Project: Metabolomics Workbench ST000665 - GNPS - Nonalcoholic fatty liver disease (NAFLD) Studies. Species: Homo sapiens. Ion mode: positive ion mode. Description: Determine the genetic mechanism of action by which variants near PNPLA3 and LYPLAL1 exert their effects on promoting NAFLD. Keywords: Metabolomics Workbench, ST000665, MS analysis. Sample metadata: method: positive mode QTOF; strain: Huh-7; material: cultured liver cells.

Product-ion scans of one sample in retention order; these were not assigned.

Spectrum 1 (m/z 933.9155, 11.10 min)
Ion m/z,Abund
634.5806,100.0
633.5785,77.1
632.5665,71.3
606.5508,69.9
604.5365,58.0
605.5483,50.9
631.5634,47.9
603.5330,40.4
660.5983,39.9
578.5211,31.0
577.5180,20.7
659.5959,19.2
916.8386,16.7
662.6151,16.3
608.5676,10.5
930.8679,7.4
580.5356,7.2
661.6131,6.7
607.5659,6.1
576.5062,5.2
550.4902,5.1
579.5340,4.5

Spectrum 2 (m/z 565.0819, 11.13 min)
Ion m/z,Abund
371.0545,100.0
195.0361,24.5
329.0079,14.9
565.0833,9.2
310.9971,6.1
116.9684,3.2
353.0435,3.1
268.9499,2.5

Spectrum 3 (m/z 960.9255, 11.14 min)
Ion m/z,Abund
661.6036,100.0
660.6005,87.1
659.5917,49.6
605.5427,41.5
604.5378,40.1
633.5737,28.3
943.8606,24.1
632.5686,23.9
658.5836,23.9
607.5573,19.3
631.5601,18.9
606.5544,18.0
603.5339,17.3
634.5827,15.3
635.5869,14.9
687.6211,14.8
689.6336,14.2
688.6302,11.4
686.6136,9.6
630.5540,9.5
577.5120,9.3
576.5064,8.3

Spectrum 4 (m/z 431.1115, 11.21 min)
Ion m/z,Abund
237.0832,100.0
195.0360,75.0
116.9689,18.1
431.1146,8.6
134.9795,3.6

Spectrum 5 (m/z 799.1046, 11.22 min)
Ion m/z,Abund
411.0475,100.0
217.0181,58.3
605.0739,31.6
369.3517,21.3
799.1017,16.6
587.0615,4.0
393.0342,3.6

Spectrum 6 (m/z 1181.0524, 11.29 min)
Ion m/z,Abund
881.7575,100.0
603.5316,39.4
237.0819,31.1
575.5023,29.2
599.4989,17.8
601.5215,16.4
907.7720,15.4
909.7955,15.1
627.5295,14.8
857.7566,12.2
577.5189,11.7
1164.0280,8.8
863.7505,6.6
629.5425,6.0
195.0363,5.5
238.0883,5.4
966.8677,5.2
883.7786,4.8
625.5222,4.4
880.7474,3.8
891.7961,3.4
339.2881,3.2

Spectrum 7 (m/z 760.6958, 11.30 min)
Ion m/z,Abund
184.0735,100.0
369.3514,40.7
383.3670,29.3
760.6907,18.2
301.2896,5.6
743.6686,5.3
701.6152,3.2
195.0369,2.9
381.3543,2.6
287.2726,2.4
313.2906,2.0

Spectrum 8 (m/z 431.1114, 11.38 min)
Ion m/z,Abund
237.0827,100.0
195.0357,73.3
116.9682,19.2
431.1123,8.5
134.9786,2.7

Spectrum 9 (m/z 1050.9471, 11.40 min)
Ion m/z,Abund
1050.9337,100.0
965.8449,19.3
1033.9104,9.6
751.6523,5.8
992.8632,5.6
713.6386,5.4
687.6258,5.2
667.5583,3.0
699.6241,2.2
701.6417,2.2
856.7334,1.9
727.6638,1.7
641.5467,1.6
715.6593,1.4
629.5444,1.3
673.6072,1.2
653.5551,1.1
655.5637,1.0
675.6147,1.0
1015.8431,0.9
968.8448,0.9
907.7606,0.9

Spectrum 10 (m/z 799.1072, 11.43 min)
Ion m/z,Abund
411.0472,100.0
217.0185,56.7
605.0759,34.8
799.1069,17.2
587.0651,4.0
393.0374,2.3
369.3515,2.3

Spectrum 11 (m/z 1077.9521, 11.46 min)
Ion m/z,Abund
1077.9449,100.0
992.8683,18.5
883.7617,16.9
195.0361,6.9
1060.9045,3.7
1017.8762,2.4
907.7740,2.3
1017.8456,1.6
882.7360,1.6
702.6520,1.5
217.0179,1.3
701.6393,1.2
59.0629,1.1
1074.4886,1.1
1019.9106,1.0
1019.8686,1.0
995.8425,1.0
675.6097,0.9
661.6118,0.9
739.6490,0.9
577.5163,0.9
882.7792,0.9

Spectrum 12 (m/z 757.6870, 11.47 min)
Ion m/z,Abund
757.6866,100.0
369.3458,10.3
184.0735,5.3
698.4819,5.3
367.3263,4.4
574.5056,3.9
481.3928,3.8
389.3532,2.9
389.3347,2.6
574.4813,2.3
367.3472,2.2
369.3716,2.0
383.3738,1.9
370.3471,1.8
365.3206,1.8
109.1020,1.8
503.1166,1.7
740.5231,1.6
549.4785,1.3
301.2877,1.3
552.4924,1.1
205.1976,1.1

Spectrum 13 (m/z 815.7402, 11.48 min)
Ion m/z,Abund
184.0732,100.0
59.0630,51.0
757.5353,22.2
195.0358,15.2
604.0228,13.2
813.1509,7.7
798.0582,7.6
124.9991,6.8
797.6945,5.7
764.5341,5.6
746.4996,5.5
603.0069,5.0
813.0273,3.8
755.5209,3.7
186.0825,3.7
185.0783,3.7

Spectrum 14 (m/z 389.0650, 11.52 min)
Ion m/z,Abund
195.0365,100.0
116.9680,29.8
371.0550,19.9
389.0673,6.4
134.9786,4.4

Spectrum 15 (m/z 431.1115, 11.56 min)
Ion m/z,Abund
237.0824,100.0
195.0359,77.3
116.9673,18.6
431.1109,7.9
134.9793,3.5

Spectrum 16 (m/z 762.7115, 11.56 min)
Ion m/z,Abund
383.3677,100.0
369.3485,58.2
762.7100,50.5
301.2883,18.4
184.0740,17.8
745.6816,13.7
287.2716,6.3
313.2901,5.0
381.3515,3.8
185.0764,3.4
259.2417,2.8
273.2549,2.7
271.2456,2.1
257.2291,2.0

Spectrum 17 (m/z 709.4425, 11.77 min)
Ion m/z,Abund
709.4463,100.0
217.0132,16.0
133.0869,15.5
700.9355,11.0
455.0190,8.9
177.1116,8.3
184.0738,7.9
455.0052,5.3
221.1288,5.0
700.9673,4.4
87.0463,2.3
59.0643,1.3

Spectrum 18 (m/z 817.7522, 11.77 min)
Ion m/z,Abund
817.7433,100.0
184.0732,18.5
759.5914,15.0
59.0617,14.3
759.5540,13.3
185.0747,6.6
604.0309,5.9
574.4993,4.3
195.0377,1.7
758.5823,1.7
757.5254,1.7

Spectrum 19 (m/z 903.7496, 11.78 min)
Ion m/z,Abund
604.5376,100.0
603.5344,53.1
886.7935,5.9
578.5184,3.0
630.5475,2.4

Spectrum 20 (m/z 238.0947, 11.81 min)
Ion m/z,Abund
116.9682,100.0
196.0403,91.1
117.9721,52.3
195.0377,43.7
88.9368,7.8
134.9792,7.5
114.9538,5.3
135.9831,4.0
89.9389,2.2
152.9892,2.1

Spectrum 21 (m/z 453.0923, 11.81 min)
Ion m/z,Abund
259.0636,100.0
217.0179,30.0
453.0936,20.4

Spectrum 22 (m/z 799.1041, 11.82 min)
Ion m/z,Abund
411.0473,100.0
217.0181,55.0
605.0733,34.9
799.1039,17.4
587.0632,4.2
393.0365,3.0

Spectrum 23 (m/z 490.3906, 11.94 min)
Ion m/z,Abund
490.3891,100.0
237.0846,69.3
100.1120,55.8
195.0360,50.3
238.0929,31.0
295.1333,15.3
238.0803,15.1
196.0442,15.0
301.0961,12.4
83.0879,11.4
116.9700,11.3
455.3839,7.6
296.1501,6.1
116.9824,3.9

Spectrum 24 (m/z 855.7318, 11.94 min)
Ion m/z,Abund
369.3513,100.0
370.3557,77.4
838.7651,8.1
599.4984,4.6
175.1483,3.1
838.7293,2.8
161.1324,2.8
853.0184,2.4
287.2776,2.1

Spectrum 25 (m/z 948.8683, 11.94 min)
Ion m/z,Abund
649.5894,100.0
948.8726,63.0
603.5316,20.7
369.3505,18.0
649.5131,11.0
651.5903,3.6
601.5212,2.8
931.7699,2.8
367.3329,2.6
563.5131,2.4
931.8644,2.3
931.8113,2.3

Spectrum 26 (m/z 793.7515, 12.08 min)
Ion m/z,Abund
793.7490,100.0
59.0623,19.2
652.5387,7.2
735.5685,7.0
522.4577,4.3
735.5903,3.4
494.4131,3.1
548.4889,2.6
776.7319,2.5
550.4962,2.5
735.5455,2.3
184.0749,1.9
493.3825,1.3
548.4658,1.0
521.4846,1.0
604.5234,0.9
734.5642,0.9
651.5490,0.8
610.5624,0.8
599.6093,0.8
576.4950,0.8
520.4522,0.8

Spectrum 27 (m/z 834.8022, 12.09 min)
Ion m/z,Abund
100.1134,100.0
535.4689,94.0
563.4995,78.9
651.5295,60.7
549.4852,59.8
575.5032,59.0
561.4858,37.7
775.5124,36.6
547.4732,27.1
577.5113,25.3
603.5276,24.2
735.5572,19.6
184.0737,18.9
775.5340,17.6
565.5140,14.1
589.5109,13.7
775.5689,12.8
369.3555,10.9
649.6306,9.4
406.2999,9.0
405.3028,9.0
370.3616,8.4

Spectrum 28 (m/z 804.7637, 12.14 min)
Ion m/z,Abund
369.3510,100.0
804.7542,51.1
184.0733,4.4
621.4806,4.0
787.7233,3.9
745.4963,3.3
787.7510,2.4
745.4627,2.2
161.1317,2.2

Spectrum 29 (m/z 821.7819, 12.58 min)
Ion m/z,Abund
550.4898,100.0
522.4579,61.8
549.4847,46.3
59.0625,45.9
576.5080,42.1
521.4589,37.2
548.4781,35.6
763.5929,20.5
578.5261,18.1
547.4705,13.6
604.5378,11.8
804.6770,10.5
238.9982,10.5
575.5028,9.8
433.0275,9.8
744.6309,8.8
804.7200,8.4
577.5217,7.7
394.0373,7.6
609.0540,6.7
434.0398,6.7
524.4661,6.2

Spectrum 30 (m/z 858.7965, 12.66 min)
Ion m/z,Abund
369.3510,100.0
858.7997,87.6
841.7823,5.6
